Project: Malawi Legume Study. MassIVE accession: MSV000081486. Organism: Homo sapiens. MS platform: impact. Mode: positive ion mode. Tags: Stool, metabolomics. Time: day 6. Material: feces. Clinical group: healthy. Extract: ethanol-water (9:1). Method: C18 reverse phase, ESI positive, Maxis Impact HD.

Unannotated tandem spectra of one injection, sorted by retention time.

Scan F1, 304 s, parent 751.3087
120.0831 3
240.0202 3
284.0734 5
316.8746 3
437.1228 3
437.1931 100
438.1956 17
439.2035 13
668.3000 3
729.0531 3

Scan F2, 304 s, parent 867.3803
296.9284 8
437.1866 12
453.1176 9
453.1679 100
453.2516 10
454.1721 45
455.1612 10
457.8580 10
626.9953 9
641.1759 10

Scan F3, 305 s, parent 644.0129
313.9867 9
337.2039 9
398.2393 9
404.1561 8
437.1893 9
518.2941 9
533.9610 9
547.8073 9
612.0047 8
644.0159 100

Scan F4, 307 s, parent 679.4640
188.9598 4
313.8920 6
381.2897 5
459.0247 4
527.3282 5
544.9491 4
584.7164 6
603.4948 5
628.3555 5
679.4603 100

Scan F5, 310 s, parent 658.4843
117.0911 100
157.1251 10
175.1339 70
176.1332 17
233.1750 21
234.1805 8
291.2164 19
292.2163 7
349.2561 14
658.4915 13

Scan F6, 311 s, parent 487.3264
85.0317 9
150.1036 9
163.1461 9
186.1357 9
362.8873 10
395.1688 11
411.1992 16
447.2355 12
448.8004 10
487.3247 100

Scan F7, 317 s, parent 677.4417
151.9768 64
278.1486 71
294.1332 74
341.1834 67
451.7253 74
608.9893 67
624.7390 67
664.5430 100
672.8953 79
675.4837 74

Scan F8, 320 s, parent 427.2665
216.1351 8
240.0784 9
254.2493 13
285.2428 100
286.2460 18
365.2166 9
367.2011 9
392.4108 7
408.2498 10
427.2666 18

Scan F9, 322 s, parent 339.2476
124.1186 3
143.9957 3
185.9661 3
211.0983 3
213.1626 3
290.1754 4
300.1855 3
323.2443 3
337.1057 100
339.2494 20

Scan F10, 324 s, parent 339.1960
90.9752 6
97.1003 5
238.0882 4
256.0849 6
281.9532 4
285.0809 4
312.8792 5
323.2364 4
337.1067 100
337.1757 6

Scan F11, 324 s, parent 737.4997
437.1901 3
620.9932 3
638.6243 3
650.0255 3
657.6003 3
680.0594 4
691.0378 3
692.1592 3
718.0765 3
737.5047 100

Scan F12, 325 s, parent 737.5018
184.0729 2
189.0903 1
212.9810 2
340.8157 2
429.2745 2
661.5687 2
668.4673 2
675.2241 2
734.5610 2
737.5019 100

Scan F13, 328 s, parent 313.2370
135.0094 9
149.0592 100
178.0780 10
190.0789 10
194.8341 14
200.8002 9
282.0518 13
284.0846 12
286.9598 10
313.2347 60

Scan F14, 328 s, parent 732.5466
109.0726 38
117.0916 43
144.9492 25
158.0210 26
329.1588 25
351.4010 27
366.9345 25
590.0827 26
605.6438 34
732.5393 100

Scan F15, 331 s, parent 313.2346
91.0563 6
131.0860 5
149.0608 43
185.1073 7
187.1104 12
209.1350 5
268.2743 6
279.1788 8
299.9652 6
313.2352 100

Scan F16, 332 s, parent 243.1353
99.9871 9
127.0413 17
132.9385 8
165.0347 9
182.8651 16
185.0803 12
221.1281 10
233.0228 10
233.1340 8
243.1338 100

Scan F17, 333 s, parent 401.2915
229.1913 6
252.1441 5
292.0198 6
317.2565 6
327.6794 6
339.2267 6
340.8512 6
361.1443 5
399.2972 11
401.2888 100

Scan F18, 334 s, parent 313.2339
109.0995 22
118.9227 12
138.9063 10
144.1067 12
149.0616 69
159.0822 11
187.1083 19
224.1413 12
311.2682 11
313.2315 100

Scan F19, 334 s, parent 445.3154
109.1042 12
146.0544 8
179.1179 8
400.2122 8
403.9810 8
412.9591 11
416.1736 9
436.0115 8
443.3165 10
445.3156 100

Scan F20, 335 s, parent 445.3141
122.0275 9
213.0037 11
319.0754 10
355.1337 10
388.1927 9
404.1656 9
430.4955 9
442.9723 11
443.3459 10
445.3135 100

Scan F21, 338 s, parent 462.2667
195.0013 17
229.9944 17
299.2610 41
300.0996 14
323.1819 12
363.8727 13
367.3398 13
419.2148 100
420.2192 13
460.3487 12

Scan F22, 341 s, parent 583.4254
293.1800 14
311.1906 75
312.1952 12
329.2001 62
330.2061 18
331.2128 5
347.1634 6
347.2097 47
348.2133 13
583.4252 100

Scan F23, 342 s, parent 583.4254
156.0193 6
208.0344 5
209.0710 6
311.1912 46
313.2706 9
329.2029 55
330.2020 15
347.2089 65
348.2126 16
583.4228 100

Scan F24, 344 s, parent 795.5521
99.9864 2
647.8356 2
664.6174 2
718.8167 3
732.9614 2
750.9628 2
759.5410 2
791.4974 3
792.6012 2
795.5471 100

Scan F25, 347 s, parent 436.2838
85.0316 9
180.0401 9
223.1000 10
299.2590 100
333.1393 9
335.1884 10
365.0527 12
418.2774 11
422.2743 13
436.2835 28

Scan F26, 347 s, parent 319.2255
128.0479 9
185.1264 10
274.0788 11
275.1977 11
297.1721 9
298.1336 11
299.0843 9
310.1005 10
317.1239 9
319.2222 100

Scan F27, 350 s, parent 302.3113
81.0744 9
254.2875 41
264.2698 9
266.2844 23
270.2715 9
282.2813 47
283.2852 15
284.2946 91
300.2881 100
300.3253 9

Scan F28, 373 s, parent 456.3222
155.0153 5
175.1297 2
282.2780 12
313.2748 100
314.2788 13
393.2433 7
394.2408 3
436.2844 15
437.2864 4
454.2939 28

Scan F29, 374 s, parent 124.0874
84.9597 4
124.0867 100

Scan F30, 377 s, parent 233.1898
97.0274 7
109.1066 12
124.1256 9
149.0137 15
167.0261 10
188.1274 10
198.1198 23
210.9561 9
212.1360 9
233.1885 100

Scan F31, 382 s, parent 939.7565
321.2114 7
339.2211 34
340.2252 6
345.2381 20
357.2318 41
358.2352 9
375.2419 21
639.4892 100
640.4922 41
641.4950 9

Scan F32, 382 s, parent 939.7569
321.2116 6
339.2215 29
340.2253 6
345.2379 17
357.2321 32
358.2361 6
375.2423 16
639.4893 100
640.4916 41
641.4946 9

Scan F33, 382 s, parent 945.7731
339.2221 4
340.2252 3
345.2384 100
346.2424 19
357.2308 3
358.2343 3
640.4926 5
641.4976 6
645.5062 19
646.5109 7

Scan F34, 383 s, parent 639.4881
321.2118 21
337.1058 10
339.2205 87
340.2303 12
341.2305 5
357.2325 100
358.2391 18
375.2429 35
376.2450 9
639.4893 88

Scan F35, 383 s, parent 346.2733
109.0060 5
111.1111 5
129.0693 5
157.1031 6
186.0937 5
285.0614 5
293.2115 8
343.8493 7
344.2690 6
346.2690 100

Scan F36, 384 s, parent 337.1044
127.0777 2
151.0923 2
179.0580 2
196.1211 2
235.1338 4
255.0576 2
283.2633 2
321.2003 2
335.2661 2
337.1067 100

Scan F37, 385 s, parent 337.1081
121.0718 3
121.1012 3
136.1023 3
196.9583 3
210.0447 3
274.1999 3
283.2951 3
321.2093 5
330.6681 5
337.1050 100

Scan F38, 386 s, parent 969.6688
131.1186 7
321.2459 8
339.1736 7
345.2400 11
667.5148 9
798.9328 8
893.0349 6
927.9006 6
966.7407 13
969.6689 100

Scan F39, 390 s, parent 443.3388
98.9863 8
132.0273 11
136.0763 15
165.0506 12
183.0823 8
187.0458 9
256.2109 7
340.2189 10
441.3590 8
443.3376 100

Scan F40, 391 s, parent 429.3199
120.0810 8
132.1034 7
181.0621 7
279.3086 7
409.2004 7
414.2624 7
421.1448 9
426.3472 9
427.3516 15
429.3189 100

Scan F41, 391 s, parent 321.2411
132.9879 4
140.0635 3
151.0966 5
266.2552 4
276.9133 5
282.1408 5
293.1477 3
319.1681 8
319.2225 5
321.2401 100

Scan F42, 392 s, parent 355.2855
83.0874 9
105.0731 6
125.0288 7
161.8172 11
266.0679 8
278.1925 9
351.3693 12
352.4153 7
353.2722 9
355.2806 100

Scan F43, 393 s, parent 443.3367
81.0641 4
142.9499 5
165.0547 5
182.0913 4
190.9611 4
351.1973 4
427.3305 4
437.9420 4
441.3099 6
443.3341 100

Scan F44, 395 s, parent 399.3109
85.0273 8
144.1005 9
191.0733 4
273.1092 4
337.1127 6
339.2284 4
339.8650 4
356.9821 4
381.1624 4
399.3077 100

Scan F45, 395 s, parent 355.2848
97.1036 4
118.0240 5
153.0612 5
282.2820 5
297.1800 6
331.3074 5
337.9332 4
340.3698 6
349.7690 6
355.2817 100

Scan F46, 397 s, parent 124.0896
123.0537 7
123.0867 17
124.0345 5
124.0864 100

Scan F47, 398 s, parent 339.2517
81.0704 5
90.0526 5
164.9320 4
258.2749 5
279.0647 4
291.0365 7
318.3139 5
337.0384 7
337.1045 100
339.2490 75

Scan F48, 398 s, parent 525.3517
117.0901 19
173.0196 10
184.0715 11
186.1191 17
341.3028 56
342.2946 10
487.3458 11
508.2984 13
509.4041 24
525.3534 100

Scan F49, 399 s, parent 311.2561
98.0993 9
161.1309 10
194.1041 8
211.2058 10
237.0331 9
240.8714 8
254.1472 11
255.1023 9
272.1680 8
311.2559 100

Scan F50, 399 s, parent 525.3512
103.0146 6
184.0741 12
185.0859 6
186.1242 7
341.3043 43
355.3036 8
421.2710 12
508.3027 12
523.3763 6
525.3557 100

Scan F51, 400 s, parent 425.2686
97.0981 15
111.1187 13
190.0324 13
248.1429 17
249.1287 15
305.1811 17
357.1988 14
367.2814 20
374.7719 16
425.2639 100

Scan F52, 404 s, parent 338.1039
79.0566 9
98.1049 8
137.1351 6
190.1233 7
263.2137 9
280.0760 7
309.1462 6
314.1379 7
327.2291 7
338.1079 100

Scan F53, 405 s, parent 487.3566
223.0168 3
285.7046 3
304.6682 2
313.1228 3
313.2866 4
338.2091 2
355.2153 3
374.2632 3
485.2043 3
487.3619 100

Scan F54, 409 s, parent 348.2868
121.0986 5
194.0462 7
195.0204 6
223.0924 5
233.0640 5
263.1820 5
303.2107 5
303.2673 5
332.9680 6
348.2852 100

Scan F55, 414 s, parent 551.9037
81.0244 46
117.0894 100
186.1126 58
199.1194 86
217.0237 47
218.9232 83
302.2111 83
331.1170 51
339.2171 51
492.1804 49

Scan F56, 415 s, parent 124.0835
113.9603 4
124.0873 100

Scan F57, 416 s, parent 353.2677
139.1042 5
184.0712 4
215.1859 7
262.0591 5
264.2727 4
296.2869 6
331.3060 9
350.2639 4
351.2935 5
353.2666 100

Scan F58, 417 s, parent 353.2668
112.0282 4
115.0489 4
135.0827 4
150.0714 4
177.1640 3
184.0724 3
195.1011 4
331.3058 7
338.3480 6
353.2650 100

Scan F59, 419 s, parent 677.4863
154.9583 9
184.0728 22
256.0220 8
311.1827 8
337.1080 10
430.2832 9
537.5032 15
538.5172 19
541.9523 8
677.4855 100

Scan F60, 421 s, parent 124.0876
115.9665 10
124.0862 100
